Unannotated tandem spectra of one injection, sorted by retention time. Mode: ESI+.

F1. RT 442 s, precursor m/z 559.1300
|Ion m/z|Height|
|---|---|
|168.9966|0.010|
|223.0528|0.010|
|225.0382|0.020|
|267.9785|0.009|
|281.0339|0.013|
|282.0468|0.011|
|286.9968|0.016|
|300.0538|0.028|
|301.0495|0.018|
|303.0411|0.009|
|356.0569|0.016|
|357.0602|0.031|
|358.0591|0.010|
|470.3526|0.010|
|540.4091|0.011|
|557.2549|0.015|
|557.3886|0.017|
|559.1282|1.000|

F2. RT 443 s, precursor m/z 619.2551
|Ion m/z|Height|
|---|---|
|393.9629|0.027|
|413.9708|0.018|
|415.9669|0.017|
|455.9818|0.021|
|475.9886|0.028|
|477.9855|0.045|
|499.2085|0.014|
|500.2169|0.019|
|527.2028|0.016|
|540.0038|0.122|
|543.2371|0.015|
|550.2557|0.045|
|558.0153|0.036|
|559.2313|0.039|
|560.2380|0.038|
|561.2428|0.017|
|617.2396|0.238|
|619.2548|1.000|

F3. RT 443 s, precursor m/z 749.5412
|Ion m/z|Height|
|---|---|
|133.0596|0.005|
|591.4594|0.005|
|718.5244|0.009|
|719.5302|0.006|
|746.4901|0.005|
|749.5414|1.000|

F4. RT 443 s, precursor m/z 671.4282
|Ion m/z|Height|
|---|---|
|284.9932|0.023|
|299.0466|0.025|
|311.2807|0.090|
|312.2810|0.018|
|350.3355|0.028|
|355.0621|0.063|
|356.0623|0.026|
|357.0600|0.020|
|359.0156|0.019|
|424.3831|0.016|
|552.2649|0.020|
|553.2725|0.044|
|595.2502|0.027|
|643.2546|0.132|
|644.2601|0.042|
|668.3131|0.080|
|669.2902|0.055|
|671.4279|1.000|

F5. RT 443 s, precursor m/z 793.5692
|Ion m/z|Height|
|---|---|
|161.0691|0.036|
|184.0519|0.034|
|187.0912|0.021|
|291.2541|0.027|
|467.3434|0.027|
|489.3260|0.047|
|523.2374|0.020|
|530.4592|0.035|
|623.2858|0.047|
|637.2820|0.022|
|643.2602|0.064|
|733.4475|0.034|
|758.1830|0.047|
|790.5680|0.033|
|791.4388|0.024|
|791.5211|0.027|
|791.5627|0.033|
|793.5688|1.000|

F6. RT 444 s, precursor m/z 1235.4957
|Ion m/z|Height|
|---|---|
|617.2397|1.000|
|618.2427|0.422|
|619.2547|0.951|
|620.2582|0.372|
|621.2609|0.076|

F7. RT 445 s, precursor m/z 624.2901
|Ion m/z|Height|
|---|---|
|393.9631|0.021|
|475.9900|0.024|
|477.9855|0.042|
|540.0032|0.115|
|550.2548|0.073|
|551.2584|0.025|
|558.0142|0.039|
|621.2612|0.108|
|622.0283|1.000|
|624.2903|0.054|

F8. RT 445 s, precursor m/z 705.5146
|Ion m/z|Height|
|---|---|
|223.0449|0.044|
|299.0506|0.031|
|355.0609|0.036|
|357.0595|0.014|
|359.0203|0.017|
|371.0965|0.016|
|444.1899|0.022|
|599.1599|0.015|
|600.1687|0.015|
|601.1692|0.016|
|616.1672|0.030|
|617.1628|0.018|
|618.1715|0.016|
|643.1536|0.035|
|645.1621|0.025|
|685.1600|0.021|
|703.1749|0.082|
|705.5146|1.000|

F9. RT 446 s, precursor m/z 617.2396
|Ion m/z|Height|
|---|---|
|393.9641|0.017|
|455.9814|0.017|
|475.9899|0.018|
|477.9835|0.026|
|482.2072|0.018|
|497.1949|0.021|
|498.2003|0.034|
|499.2087|0.023|
|513.2278|0.016|
|525.1907|0.032|
|526.1925|0.023|
|540.0034|0.079|
|541.2236|0.023|
|557.2174|0.052|
|558.0163|0.023|
|558.2235|0.048|
|559.2303|0.029|
|617.2397|1.000|

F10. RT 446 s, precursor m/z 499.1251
|Ion m/z|Height|
|---|---|
|73.0090|0.012|
|151.0137|0.008|
|208.0160|0.008|
|223.0491|0.016|
|225.0283|0.022|
|227.0245|0.024|
|237.0629|0.061|
|238.0624|0.030|
|239.0604|0.039|
|301.0464|0.009|
|343.0060|0.027|
|344.0074|0.010|
|361.0164|0.041|
|362.0246|0.015|
|431.0844|0.010|
|441.3510|0.013|
|497.2934|0.009|
|499.1244|1.000|

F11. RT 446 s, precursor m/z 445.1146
|Ion m/z|Height|
|---|---|
|73.0106|0.330|
|91.0247|0.117|
|147.0404|0.252|
|149.0196|0.705|
|167.0329|0.614|
|207.0120|0.191|
|225.0266|0.613|
|226.0280|0.205|
|299.0516|0.132|
|324.9756|0.207|
|341.0096|0.445|
|342.0071|0.146|
|342.9915|0.252|
|343.9904|0.144|
|344.9877|0.089|
|359.0191|1.000|
|360.0214|0.378|
|361.0158|0.147|

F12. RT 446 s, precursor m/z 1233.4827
|Ion m/z|Height|
|---|---|
|591.2518|0.077|
|596.1788|0.260|
|597.1866|0.142|
|598.1901|0.101|
|617.2375|1.000|
|618.2435|0.416|
|619.2560|0.485|
|620.2601|0.168|
|621.2574|0.093|
|635.2462|0.119|
|637.2621|0.112|
|638.2649|0.059|
|639.2220|0.122|
|639.2782|0.149|
|640.2162|0.084|
|641.1937|0.080|
|641.2339|0.066|
|1231.8170|0.083|

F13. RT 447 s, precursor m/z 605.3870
|Ion m/z|Height|
|---|---|
|89.0271|0.008|
|137.0297|0.007|
|311.2808|0.100|
|312.2867|0.017|
|331.1415|0.008|
|501.2256|0.008|
|538.2153|0.007|
|547.2263|0.008|
|551.2014|0.006|
|569.2663|0.008|
|579.2026|0.006|
|602.2919|0.006|
|603.4117|0.018|
|605.3876|1.000|

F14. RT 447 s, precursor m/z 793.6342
|Ion m/z|Height|
|---|---|
|95.0529|0.060|
|109.0707|0.092|
|123.0889|0.110|
|137.1052|0.056|
|144.0395|0.058|
|161.0683|1.000|
|162.0714|0.093|
|289.2399|0.183|
|291.2554|0.116|
|360.2786|0.056|
|378.2913|0.214|
|380.3058|0.059|
|449.3319|0.101|
|467.3431|0.751|
|468.3464|0.210|
|686.5765|0.085|
|775.6223|0.339|
|776.6258|0.217|

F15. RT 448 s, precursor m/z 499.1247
|Ion m/z|Height|
|---|---|
|149.0197|0.034|
|151.0163|0.035|
|228.0212|0.034|
|237.0631|0.082|
|239.0593|0.082|
|240.0610|0.032|
|242.9997|0.034|
|301.0456|0.036|
|451.2582|0.052|
|497.3023|0.047|
|499.1230|1.000|

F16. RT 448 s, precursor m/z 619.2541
|Ion m/z|Height|
|---|---|
|331.9425|0.113|
|351.9502|0.078|
|393.9631|0.238|
|413.9712|0.118|
|415.9660|0.118|
|455.9842|0.184|
|475.9876|0.181|
|477.9848|0.377|
|540.0048|1.000|
|541.0070|0.111|
|545.2518|0.158|
|558.0155|0.349|
|559.2302|0.063|
|573.2473|0.062|
|605.2750|0.113|
|617.2395|0.905|
|617.4597|0.727|
|619.2543|0.911|

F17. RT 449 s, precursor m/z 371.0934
|Ion m/z|Height|
|---|---|
|73.0108|0.135|
|149.0235|0.082|
|167.0332|0.135|
|250.9537|0.066|
|265.0033|0.068|
|266.9857|0.467|
|267.9829|0.115|
|268.9677|0.260|
|269.9597|0.124|
|281.0360|0.199|
|283.0125|0.070|
|284.9958|1.000|
|285.9967|0.152|
|286.9983|0.101|
|299.0491|0.579|
|301.0432|0.064|
|303.0077|0.064|
|339.0306|0.069|

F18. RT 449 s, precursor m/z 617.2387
|Ion m/z|Height|
|---|---|
|289.9294|0.045|
|331.9405|0.051|
|351.9490|0.052|
|393.9618|0.113|
|413.9701|0.080|
|415.9674|0.054|
|455.9834|0.080|
|457.9784|0.035|
|475.9923|0.123|
|477.9856|0.222|
|499.2020|0.030|
|525.1915|0.049|
|540.0048|0.516|
|557.2106|0.030|
|558.0150|0.171|
|558.2205|0.045|
|559.2332|0.042|
|617.2382|1.000|

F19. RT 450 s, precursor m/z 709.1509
|Ion m/z|Height|
|---|---|
|184.8685|0.009|
|249.1321|0.012|
|299.0552|0.013|
|355.0508|0.008|
|452.2710|0.009|
|467.3390|0.011|
|498.1170|0.009|
|536.4523|0.014|
|550.2518|0.010|
|603.2297|0.011|
|613.1842|0.010|
|624.3283|0.010|
|705.5089|0.030|
|706.5150|0.020|
|706.9655|0.012|
|707.1739|0.138|
|707.4805|0.027|
|709.1523|1.000|

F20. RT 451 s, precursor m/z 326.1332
|Ion m/z|Height|
|---|---|
|235.0861|0.156|
|236.0931|0.121|
|241.0870|0.154|
|242.0940|0.227|
|243.0872|0.129|
|249.0862|0.578|
|250.0940|1.000|
|251.0991|0.126|
|256.0929|0.143|
|257.1006|0.212|
|258.0958|0.234|
|264.0920|0.131|
|270.0932|0.354|
|271.1010|0.425|
|272.1090|0.339|
|273.1161|0.629|
|286.1069|0.088|
|287.1146|0.281|

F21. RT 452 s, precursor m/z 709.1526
|Ion m/z|Height|
|---|---|
|161.1089|0.052|
|184.0533|0.057|
|449.3254|0.057|
|473.2923|0.053|
|536.4621|0.149|
|559.2672|0.060|
|600.3326|0.084|
|611.1966|0.056|
|619.2975|0.084|
|662.1937|0.076|
|673.4580|0.058|
|690.3682|0.094|
|705.5237|0.067|
|707.1708|1.000|
|707.2742|0.066|
|707.4291|0.060|
|707.4883|0.066|
|709.1591|0.816|

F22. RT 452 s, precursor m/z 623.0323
|Ion m/z|Height|
|---|---|
|289.9296|0.051|
|290.9149|0.038|
|311.9357|0.040|
|331.9441|0.090|
|351.9495|0.083|
|373.9550|0.038|
|393.9629|0.177|
|413.9717|0.111|
|415.9659|0.114|
|455.9815|0.150|
|457.9791|0.043|
|475.9893|0.196|
|477.9858|0.357|
|478.9838|0.037|
|540.0038|0.847|
|541.0078|0.091|
|558.0146|0.290|
|623.0312|1.000|

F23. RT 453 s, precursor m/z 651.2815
|Ion m/z|Height|
|---|---|
|471.2104|0.098|
|474.2284|0.120|
|531.2379|0.090|
|535.2694|0.105|
|551.2610|0.128|
|552.2723|0.375|
|553.2639|0.316|
|553.7618|0.156|
|558.2250|0.305|
|559.2292|0.197|
|560.2388|0.371|
|561.2467|0.168|
|579.2585|0.141|
|591.2638|0.101|
|634.2440|0.149|
|635.2590|0.092|
|649.2645|1.000|
|651.2807|0.784|

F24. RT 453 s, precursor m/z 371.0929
|Ion m/z|Height|
|---|---|
|73.0113|0.118|
|149.0170|0.164|
|167.0338|0.152|
|266.9842|0.417|
|267.9858|0.117|
|268.9673|0.233|
|269.9613|0.169|
|270.9561|0.062|
|281.0369|0.121|
|283.0186|0.219|
|284.0104|0.069|
|284.9966|1.000|
|285.9985|0.111|
|286.9969|0.121|
|299.0483|0.349|
|300.0477|0.108|
|301.0471|0.115|
|303.0021|0.068|

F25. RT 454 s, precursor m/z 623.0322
|Ion m/z|Height|
|---|---|
|269.9222|0.049|
|289.9314|0.061|
|331.9422|0.077|
|333.9408|0.039|
|351.9509|0.093|
|353.9458|0.046|
|393.9629|0.201|
|413.9698|0.116|
|415.9655|0.142|
|455.9824|0.161|
|457.9772|0.055|
|475.9885|0.189|
|477.9852|0.360|
|478.9855|0.041|
|540.0038|0.882|
|541.0078|0.092|
|558.0151|0.304|
|623.0319|1.000|

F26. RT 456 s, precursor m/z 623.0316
|Ion m/z|Height|
|---|---|
|269.9230|0.048|
|289.9307|0.065|
|329.9476|0.039|
|331.9420|0.120|
|351.9498|0.086|
|373.9560|0.045|
|393.9628|0.214|
|395.9576|0.039|
|413.9706|0.147|
|415.9665|0.110|
|455.9825|0.180|
|457.9792|0.069|
|475.9901|0.204|
|477.9857|0.356|
|540.0044|0.933|
|541.0046|0.096|
|558.0143|0.310|
|623.0319|1.000|

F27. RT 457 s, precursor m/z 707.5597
|Ion m/z|Height|
|---|---|
|95.0530|0.055|
|109.0708|0.047|
|123.0879|0.071|
|137.1076|0.028|
|143.0559|0.062|
|144.0400|0.051|
|149.1075|0.030|
|161.0680|1.000|
|162.0714|0.071|
|163.1249|0.026|
|271.2280|0.025|
|289.2401|0.141|
|360.2805|0.027|
|378.2909|0.199|
|379.2963|0.065|
|449.3313|0.049|
|467.3429|0.615|
|468.3452|0.156|

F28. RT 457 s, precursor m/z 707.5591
|Ion m/z|Height|
|---|---|
|90.0220|0.037|
|95.0530|0.050|
|109.0700|0.084|
|123.0889|0.106|
|135.0896|0.050|
|137.1065|0.048|
|143.0562|0.046|
|144.0385|0.038|
|149.1068|0.045|
|161.0683|1.000|
|162.0714|0.098|
|163.1234|0.034|
|289.2394|0.177|
|378.2929|0.230|
|379.2950|0.076|
|449.3314|0.068|
|467.3424|0.570|
|468.3470|0.216|

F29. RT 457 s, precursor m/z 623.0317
|Ion m/z|Height|
|---|---|
|269.9232|0.038|
|287.9361|0.037|
|289.9303|0.059|
|331.9438|0.094|
|351.9507|0.055|
|393.9622|0.175|
|413.9704|0.105|
|415.9673|0.128|
|455.9817|0.189|
|457.9803|0.048|
|475.9890|0.197|
|477.9850|0.335|
|540.0033|0.865|
|541.0081|0.100|
|558.0144|0.266|
|623.0320|1.000|

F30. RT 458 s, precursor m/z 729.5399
|Ion m/z|Height|
|---|---|
|489.3255|1.000|
|490.3298|0.277|
|491.3315|0.066|
|593.4564|0.023|
|715.5261|0.021|
|726.4962|0.116|
|727.4713|0.076|
|729.5400|0.083|

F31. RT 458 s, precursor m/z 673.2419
|Ion m/z|Height|
|---|---|
|458.1995|0.125|
|513.2002|0.127|
|545.2141|0.155|
|571.2104|0.177|
|577.2452|0.171|
|581.1924|0.145|
|582.1921|0.098|
|586.2328|0.909|
|587.2363|0.439|
|588.2319|0.340|
|589.2310|0.103|
|613.2193|0.111|
|637.2668|0.225|
|638.2700|0.106|
|641.2147|0.201|
|670.2181|0.118|
|671.2248|0.323|
|673.2438|1.000|

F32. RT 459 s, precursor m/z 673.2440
|Ion m/z|Height|
|---|---|
|458.2032|0.163|
|513.2017|0.134|
|545.2151|0.125|
|571.2098|0.200|
|577.2425|0.202|
|578.2480|0.120|
|581.1961|0.170|
|583.1913|0.098|
|585.2273|0.111|
|586.2332|1.000|
|587.2354|0.434|
|588.2337|0.423|
|613.2230|0.171|
|637.2640|0.182|
|638.2679|0.096|
|641.2177|0.222|
|671.2183|0.109|
|673.2429|0.889|

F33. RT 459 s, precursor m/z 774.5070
|Ion m/z|Height|
|---|---|
|89.0280|0.010|
|133.0603|0.024|
|144.0485|0.021|
|166.0675|0.019|
|177.0895|0.024|
|188.0823|0.016|
|194.9808|0.013|
|327.2433|0.010|
|355.0638|0.012|
|436.7772|0.010|
|565.2358|0.013|
|605.5501|0.011|
|771.1159|0.012|
|771.4925|0.046|
|771.5609|0.010|
|772.0291|0.011|
|772.5274|0.025|
|774.5057|1.000|

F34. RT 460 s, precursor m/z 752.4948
|Ion m/z|Height|
|---|---|
|133.0598|0.017|
|144.0588|0.008|
|166.0689|0.012|
|177.0923|0.014|
|188.0847|0.013|
|254.1269|0.008|
|377.2085|0.009|
|472.2141|0.008|
|511.3073|0.010|
|512.3206|0.009|
|523.2582|0.016|
|552.2841|0.013|
|653.3032|0.015|
|654.3006|0.011|
|749.5383|0.010|
|750.0222|0.010|
|750.4903|0.012|
|752.4929|1.000|

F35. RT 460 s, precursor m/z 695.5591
|Ion m/z|Height|
|---|---|
|90.0217|0.033|
|95.0534|0.057|
|109.0707|0.075|
|111.0869|0.031|
|114.0260|0.034|
|123.0891|0.075|
|137.1062|0.049|
|143.0552|0.059|
|144.0409|0.044|
|161.0682|1.000|
|162.0706|0.091|
|289.2390|0.160|
|290.2436|0.036|
|378.2917|0.256|
|379.2943|0.079|
|449.3337|0.049|
|467.3439|0.742|
|468.3464|0.192|

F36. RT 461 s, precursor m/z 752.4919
|Ion m/z|Height|
|---|---|
|89.0267|0.013|
|112.0096|0.012|
|133.0601|0.024|
|177.0889|0.020|
|188.0832|0.013|
|412.7674|0.012|
|511.3127|0.013|
|512.3166|0.013|
|523.2690|0.035|
|524.2754|0.015|
|525.2604|0.017|
|653.2988|0.015|
|705.5434|0.011|
|749.4476|0.013|
|749.5067|0.017|
|749.5737|0.011|
|750.5656|0.014|
|752.4907|1.000|

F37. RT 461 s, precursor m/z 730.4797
|Ion m/z|Height|
|---|---|
|133.0578|0.013|
|144.0509|0.009|
|166.0662|0.021|
|177.0927|0.012|
|188.0831|0.010|
|210.0945|0.007|
|377.2072|0.005|
|421.2370|0.005|
|489.3224|0.022|
|490.3277|0.007|
|505.2872|0.005|
|712.5466|0.010|
|727.4571|0.024|
|727.5256|0.009|
|727.9968|0.011|
|728.4705|0.016|
|730.4792|1.000|

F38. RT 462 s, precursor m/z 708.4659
|Ion m/z|Height|
|---|---|
|89.0255|0.008|
|133.0579|0.018|
|144.0506|0.010|
|161.0674|0.014|
|166.0652|0.008|
|177.0885|0.007|
|188.0822|0.008|
|333.1764|0.005|
|377.2057|0.009|
|467.3451|0.013|
|705.4768|0.005|
|706.5331|0.006|
|708.4655|1.000|

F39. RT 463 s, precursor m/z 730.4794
|Ion m/z|Height|
|---|---|
|133.0581|0.018|
|144.0525|0.014|
|184.0519|0.014|
|221.1226|0.015|
|225.0282|0.016|
|239.0794|0.022|
|299.0490|0.013|
|347.7849|0.011|
|377.2016|0.019|
|437.3032|0.011|
|460.9547|0.012|
|489.3321|0.027|
|490.3282|0.014|
|534.9657|0.030|
|692.4447|0.012|
|727.4687|0.076|
|728.4756|0.048|
|730.4787|1.000|

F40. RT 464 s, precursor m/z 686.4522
|Ion m/z|Height|
|---|---|
|89.0276|0.007|
|133.0587|0.007|
|144.0516|0.009|
|177.0932|0.010|
|188.0819|0.013|
|355.0659|0.015|
|359.0200|0.012|
|430.0892|0.005|
|683.4362|0.020|
|683.9767|0.005|
|684.4465|0.010|
|686.4523|1.000|

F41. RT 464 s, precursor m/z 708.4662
|Ion m/z|Height|
|---|---|
|89.0266|0.017|
|133.0603|0.011|
|144.0486|0.009|
|159.0542|0.008|
|175.0854|0.009|
|275.2416|0.007|
|378.2926|0.013|
|433.1083|0.010|
|467.3351|0.020|
|511.4867|0.012|
|529.5038|0.009|
|530.4902|0.007|
|666.2375|0.008|
|692.0640|0.008|
|693.3965|0.007|
|705.4772|0.009|
|706.4381|0.009|
|708.4652|1.000|

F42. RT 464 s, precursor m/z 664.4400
|Ion m/z|Height|
|---|---|
|89.0265|0.006|
|95.0540|0.006|
|102.0353|0.009|
|133.0583|0.020|
|144.0499|0.007|
|166.0661|0.005|
|177.0891|0.009|
|188.0805|0.006|
|341.0074|0.005|
|359.0181|0.011|
|622.0322|0.025|
|662.4489|0.010|
|664.4382|1.000|

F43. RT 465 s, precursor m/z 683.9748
|Ion m/z|Height|
|---|---|
|89.0267|0.856|
|133.0579|0.992|
|177.0908|0.747|
|210.0980|0.382|
|238.0525|0.408|
|299.0533|0.328|
|308.2492|0.592|
|355.0635|0.911|
|356.0611|0.310|
|359.0246|1.000|
|377.2231|0.345|
|395.2845|0.359|
|429.0848|0.523|
|430.0851|0.494|
|431.0788|0.351|
|516.3616|0.310|
|681.3240|0.480|
|682.3342|0.540|

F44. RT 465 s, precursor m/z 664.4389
|Ion m/z|Height|
|---|---|
|89.0256|0.012|
|133.0603|0.007|
|144.0510|0.007|
|166.0677|0.006|
|177.0906|0.008|
|360.0221|0.006|
|622.0333|0.012|
|662.4467|0.008|
|664.4377|1.000|

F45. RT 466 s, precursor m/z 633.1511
|Ion m/z|Height|
|---|---|
|167.0328|0.007|
|223.0446|0.016|
|224.0455|0.007|
|225.0248|0.007|
|225.0426|0.007|
|285.0002|0.010|
|285.9994|0.007|
|286.9948|0.009|
|299.0470|0.010|
|300.0498|0.007|
|301.0468|0.014|
|355.0619|0.023|
|356.0605|0.019|
|357.0590|0.038|
|358.0590|0.012|
|361.0160|0.011|
|373.0896|0.012|
|633.1511|1.000|

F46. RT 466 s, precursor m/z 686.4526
|Ion m/z|Height|
|---|---|
|133.0586|0.035|
|149.0210|0.035|
|210.0986|0.020|
|299.0462|0.029|
|341.0070|0.033|
|355.0636|0.029|
|359.0215|0.082|
|409.1180|0.018|
|429.0828|0.063|
|430.0865|0.033|
|431.0879|0.024|
|436.2243|0.022|
|559.1283|0.019|
|633.1478|0.203|
|651.1226|0.023|
|683.4336|0.124|
|684.4330|0.044|
|686.4515|1.000|

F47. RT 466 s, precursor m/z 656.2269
|Ion m/z|Height|
|---|---|
|223.0454|0.275|
|284.9955|0.256|
|299.0481|0.168|
|355.0623|1.000|
|356.0618|0.229|
|357.0602|0.189|
|359.0148|0.176|
|371.0927|0.383|
|373.0844|0.121|
|552.2713|0.216|
|565.1964|0.130|
|566.2919|0.178|
|593.1954|0.210|
|620.9146|0.120|
|625.2197|0.211|
|639.2318|0.312|
|641.2388|0.120|
|653.2993|0.289|

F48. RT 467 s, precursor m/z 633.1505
|Ion m/z|Height|
|---|---|
|223.0455|0.026|
|224.0462|0.012|
|225.0394|0.018|
|227.0234|0.007|
|284.9967|0.016|
|285.9967|0.010|
|286.9940|0.015|
|299.0496|0.018|
|300.0502|0.012|
|301.0470|0.020|
|355.0609|0.032|
|356.0614|0.029|
|357.0586|0.057|
|358.0598|0.015|
|359.0187|0.007|
|361.0174|0.012|
|373.0900|0.012|
|633.1502|1.000|

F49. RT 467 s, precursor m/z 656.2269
|Ion m/z|Height|
|---|---|
|149.0189|0.119|
|223.0459|0.386|
|284.9972|0.323|
|299.0492|0.205|
|300.0486|0.105|
|355.0605|1.000|
|356.0611|0.270|
|357.0581|0.180|
|359.0200|0.203|
|371.0904|0.269|
|372.0939|0.097|
|429.0833|0.150|
|467.0990|0.121|
|565.1975|0.117|
|593.1938|0.168|
|639.2365|0.376|
|640.2419|0.146|
|641.2366|0.123|

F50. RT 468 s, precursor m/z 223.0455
|Ion m/z|Height|
|---|---|
|73.0107|0.036|
|132.9863|0.026|
|150.9986|0.046|
|164.9616|0.022|
|169.0116|0.066|
|178.9428|0.021|
|189.0011|0.042|
|190.9803|0.697|
|191.9810|0.082|
|192.9777|0.056|
|194.9762|0.026|
|196.9550|0.047|
|207.0129|0.875|
|208.0138|0.110|
|208.9926|1.000|
|209.9927|0.127|
|210.9901|0.084|
|214.9664|0.030|

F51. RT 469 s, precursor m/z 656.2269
|Ion m/z|Height|
|---|---|
|149.0192|0.104|
|223.0459|0.364|
|239.0781|0.122|
|266.9839|0.114|
|284.9966|0.293|
|285.9989|0.149|
|299.0508|0.328|
|355.0607|1.000|
|356.0612|0.413|
|357.0591|0.231|
|359.0189|0.163|
|371.0916|0.274|
|429.0825|0.137|
|565.1960|0.130|
|593.1942|0.215|
|639.2362|0.535|
|640.2418|0.226|
|641.2365|0.188|

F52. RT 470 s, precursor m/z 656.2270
|Ion m/z|Height|
|---|---|
|149.0211|0.162|
|167.0351|0.114|
|211.0011|0.122|
|223.0445|0.428|
|225.0258|0.152|
|239.0752|0.131|
|284.9967|0.445|
|299.0495|0.279|
|355.0598|1.000|
|356.0619|0.481|
|357.0581|0.276|
|359.0180|0.201|
|371.0904|0.359|
|429.0814|0.149|
|467.0974|0.151|
|593.1987|0.119|
|639.2382|0.244|
|640.2357|0.126|

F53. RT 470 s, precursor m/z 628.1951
|Ion m/z|Height|
|---|---|
|73.0106|0.082|
|223.0460|0.479|
|224.0465|0.098|
|225.0258|0.258|
|266.9844|0.132|
|281.0370|0.157|
|284.9964|0.414|
|285.9967|0.100|
|299.0493|0.447|
|300.0501|0.134|
|341.0069|0.075|
|355.0604|1.000|
|356.0608|0.370|
|357.0589|0.162|
|359.0197|0.234|
|360.0208|0.080|
|371.0923|0.170|
|429.0826|0.084|

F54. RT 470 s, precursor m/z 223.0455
|Ion m/z|Height|
|---|---|
|73.0107|0.045|
|132.9870|0.027|
|150.9990|0.067|
|169.0118|0.096|
|170.9937|0.036|
|178.9425|0.022|
|189.0017|0.044|
|190.9806|0.644|
|191.9821|0.080|
|192.9790|0.063|
|194.9763|0.022|
|196.9533|0.049|
|207.0126|0.740|
|208.0131|0.097|
|208.9923|1.000|
|209.9930|0.143|
|210.9895|0.089|
|214.9677|0.031|

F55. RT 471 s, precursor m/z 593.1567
|Ion m/z|Height|
|---|---|
|73.0109|0.157|
|147.0403|0.215|
|149.0201|0.502|
|167.0318|0.485|
|221.0660|0.247|
|239.0779|0.429|
|240.0784|0.128|
|266.9848|0.290|
|281.0366|0.225|
|284.9964|0.991|
|285.9991|0.243|
|299.0493|0.667|
|300.0499|0.186|
|355.0614|1.000|
|356.0609|0.461|
|357.0596|0.198|
|400.9787|0.214|
|418.9870|0.354|

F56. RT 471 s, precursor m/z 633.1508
|Ion m/z|Height|
|---|---|
|167.0324|0.008|
|223.0449|0.022|
|224.0471|0.015|
|225.0313|0.015|
|227.0217|0.008|
|284.9963|0.015|
|285.9981|0.009|
|286.9938|0.016|
|299.0483|0.021|
|300.0506|0.012|
|301.0474|0.018|
|355.0610|0.023|
|356.0633|0.023|
|357.0600|0.054|
|358.0592|0.012|
|361.0171|0.012|
|373.0881|0.008|
|633.1500|1.000|

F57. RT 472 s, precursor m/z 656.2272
|Ion m/z|Height|
|---|---|
|167.0315|0.194|
|223.0457|0.202|
|225.0371|0.125|
|284.9943|0.258|
|285.9971|0.196|
|299.0511|0.349|
|355.0599|1.000|
|356.0634|0.215|
|359.0168|0.132|
|360.0152|0.131|
|371.0947|0.246|
|418.9875|0.192|
|552.2627|0.210|
|553.2762|0.159|
|565.2382|0.137|
|639.2386|0.188|
|653.2940|0.194|
|653.4307|0.151|

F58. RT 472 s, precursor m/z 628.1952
|Ion m/z|Height|
|---|---|
|223.0454|0.424|
|224.0458|0.086|
|225.0254|0.215|
|266.9846|0.126|
|281.0368|0.129|
|284.9963|0.331|
|285.9977|0.107|
|299.0489|0.471|
|300.0497|0.100|
|341.0078|0.091|
|355.0604|1.000|
|356.0612|0.316|
|357.0587|0.192|
|359.0182|0.221|
|360.0187|0.072|
|371.0917|0.183|
|372.0933|0.078|
|429.0824|0.094|

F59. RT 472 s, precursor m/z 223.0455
|Ion m/z|Height|
|---|---|
|73.0105|0.036|
|149.0206|0.032|
|150.9996|0.060|
|169.0120|0.066|
|180.9609|0.030|
|189.0020|0.051|
|190.9809|0.660|
|191.9787|0.118|
|192.9790|0.063|
|194.9741|0.043|
|196.9547|0.050|
|198.9707|0.043|
|207.0128|0.822|
|208.0130|0.114|
|208.9922|1.000|
|209.9923|0.107|
|210.9879|0.090|
|214.9688|0.042|

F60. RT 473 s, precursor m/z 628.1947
|Ion m/z|Height|
|---|---|
|223.0455|0.465|
|224.0459|0.100|
|225.0255|0.227|
|266.9838|0.120|
|281.0378|0.133|
|284.9965|0.380|
|285.9964|0.093|
|299.0496|0.456|
|300.0512|0.096|
|301.0462|0.075|
|341.0075|0.087|
|355.0613|1.000|
|356.0624|0.349|
|357.0571|0.200|
|359.0185|0.249|
|360.0182|0.085|
|371.0909|0.197|
|429.0823|0.109|

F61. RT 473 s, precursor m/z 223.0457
|Ion m/z|Height|
|---|---|
|73.0104|0.032|
|91.0229|0.041|
|141.9103|0.052|
|150.9983|0.155|
|169.0116|0.104|
|178.9407|0.036|
|189.0016|0.032|
|190.9798|0.788|
|191.9802|0.079|
|192.9738|0.097|
|196.9578|0.049|
|198.9715|0.033|
|207.0128|0.704|
|208.0135|0.082|
|208.9926|1.000|
|209.9911|0.126|
|210.9744|0.036|
|210.9952|0.057|

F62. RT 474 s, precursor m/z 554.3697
|Ion m/z|Height|
|---|---|
|142.9134|0.035|
|223.0452|0.071|
|224.0444|0.014|
|281.0333|0.015|
|284.9948|0.034|
|299.0503|0.039|
|355.0606|0.078|
|356.0601|0.025|
|371.0924|0.021|
|373.0839|0.014|
|463.2418|0.011|
|511.2847|0.012|
|551.2667|0.040|
|551.3568|0.034|
|551.6274|0.018|
|552.2780|0.040|
|552.3502|0.021|
|554.3698|1.000|

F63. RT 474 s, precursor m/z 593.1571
|Ion m/z|Height|
|---|---|
|73.0102|0.162|
|149.0202|0.219|
|167.0318|0.198|
|221.0659|0.142|
|239.0785|0.434|
|266.9825|0.112|
|281.0356|0.127|
|284.9955|0.615|
|285.9970|0.160|
|286.9977|0.085|
|299.0488|0.417|
|300.0492|0.161|
|355.0603|1.000|
|356.0607|0.291|
|357.0602|0.190|
|400.9753|0.103|
|418.9890|0.138|
|563.2717|0.108|

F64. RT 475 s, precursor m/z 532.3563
|Ion m/z|Height|
|---|---|
|80.9131|0.008|
|133.0567|0.013|
|144.0494|0.018|
|177.0936|0.016|
|185.8655|0.008|
|223.0453|0.011|
|236.0347|0.007|
|242.8281|0.011|
|262.2412|0.012|
|281.0394|0.008|
|284.7974|0.008|
|284.9933|0.013|
|299.0533|0.008|
|355.0603|0.034|
|481.1222|0.008|
|507.2777|0.013|
|530.2985|0.008|
|532.3555|1.000|

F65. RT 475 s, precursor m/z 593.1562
|Ion m/z|Height|
|---|---|
|142.9134|0.186|
|149.0198|0.302|
|167.0308|0.193|
|221.0685|0.199|
|239.0769|0.452|
|240.0791|0.119|
|266.9846|0.312|
|281.0405|0.152|
|284.9961|0.812|
|285.9954|0.192|
|299.0482|0.536|
|300.0484|0.215|
|303.0078|0.243|
|355.0583|1.000|
|356.0622|0.378|
|357.0555|0.159|
|400.9754|0.271|
|418.9906|0.157|

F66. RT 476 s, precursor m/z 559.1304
|Ion m/z|Height|
|---|---|
|184.8675|0.094|
|225.0246|0.031|
|262.8509|0.027|
|286.9908|0.042|
|346.7837|0.033|
|373.0927|0.038|
|501.2303|0.026|
|502.2293|0.073|
|503.2264|0.028|
|535.2593|0.035|
|557.2152|0.027|
|557.2506|0.031|
|557.4119|0.026|
|559.1292|1.000|

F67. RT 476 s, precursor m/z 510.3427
|Ion m/z|Height|
|---|---|
|80.9128|0.023|
|90.9442|0.025|
|142.9123|0.048|
|184.8732|0.026|
|244.8294|0.032|
|256.2499|0.053|
|262.8773|0.018|
|267.1795|0.019|
|283.2565|0.017|
|399.1705|0.017|
|451.2587|0.022|
|489.3271|0.017|
|507.3216|0.020|
|510.3408|1.000|

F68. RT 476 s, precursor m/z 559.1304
|Ion m/z|Height|
|---|---|
|135.0901|0.032|
|184.8666|0.076|
|225.0255|0.050|
|298.2444|0.034|
|301.0444|0.033|
|346.7824|0.027|
|357.0627|0.027|
|534.2556|0.034|
|539.2757|0.033|
|557.3947|0.078|
|559.1272|1.000|

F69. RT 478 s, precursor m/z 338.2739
|Ion m/z|Height|
|---|---|
|109.0705|0.041|
|134.0698|0.314|
|135.0715|0.041|
|184.8666|0.043|
|199.9497|0.022|
|256.2466|0.034|
|266.1749|0.041|
|267.1812|0.083|
|280.1914|0.020|
|294.3005|0.021|
|338.2743|1.000|

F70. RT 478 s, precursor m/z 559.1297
|Ion m/z|Height|
|---|---|
|142.9112|0.034|
|184.8656|0.130|
|223.0443|0.036|
|224.0425|0.051|
|242.8306|0.027|
|300.0450|0.033|
|346.7788|0.046|
|475.2057|0.038|
|476.2605|0.035|
|479.2447|0.047|
|492.2102|0.060|
|503.2371|0.259|
|504.2492|0.275|
|505.2497|0.029|
|531.2339|0.080|
|535.2635|0.128|
|557.4066|0.109|
|559.1303|1.000|

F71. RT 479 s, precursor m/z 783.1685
|Ion m/z|Height|
|---|---|
|164.8958|0.019|
|184.8646|0.012|
|216.9042|0.015|
|242.8275|0.012|
|255.1830|0.013|
|346.7738|0.014|
|355.0520|0.025|
|356.0651|0.014|
|357.0614|0.020|
|361.0262|0.014|
|373.0872|0.016|
|557.3225|0.013|
|779.4315|0.012|
|779.5853|0.017|
|780.5770|0.011|
|781.1893|0.107|
|781.4996|0.030|
|783.1705|1.000|

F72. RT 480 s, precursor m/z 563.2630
|Ion m/z|Height|
|---|---|
|282.2645|0.054|
|475.2084|0.062|
|476.2297|0.046|
|479.2403|0.110|
|492.2133|0.117|
|503.2415|0.483|
|504.2475|0.864|
|505.2528|0.276|
|506.2551|0.083|
|507.2363|0.137|
|531.2302|0.043|
|533.2498|0.039|
|535.2705|0.350|
|536.2662|0.173|
|560.1326|0.221|
|561.1295|0.316|
|561.2626|0.037|
|563.2637|1.000|

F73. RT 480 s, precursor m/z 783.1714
|Ion m/z|Height|
|---|---|
|133.0756|0.022|
|264.2530|0.017|
|284.7960|0.034|
|336.1786|0.019|
|342.7606|0.019|
|355.0594|0.022|
|413.2641|0.030|
|430.0862|0.018|
|559.1249|0.022|
|625.2655|0.072|
|626.2697|0.025|
|645.4175|0.019|
|779.4498|0.020|
|779.5432|0.028|
|780.4211|0.018|
|781.1906|0.147|
|781.4940|0.066|
|783.1710|1.000|

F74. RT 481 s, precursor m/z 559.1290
|Ion m/z|Height|
|---|---|
|142.9107|0.057|
|184.8670|0.097|
|223.0446|0.051|
|225.0345|0.044|
|242.8273|0.038|
|357.0548|0.027|
|475.2070|0.050|
|479.2365|0.037|
|492.2074|0.059|
|498.2049|0.064|
|501.2243|0.045|
|502.2289|0.030|
|503.2416|0.135|
|504.2480|0.174|
|507.2303|0.029|
|535.2615|0.097|
|557.3926|0.030|
|559.1297|1.000|

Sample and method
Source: Rivulariaceae (cyanobacteria)
MS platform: maXis
Method: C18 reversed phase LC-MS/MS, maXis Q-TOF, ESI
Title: Cyanobacteria extracts and fractions - LC-MSMS
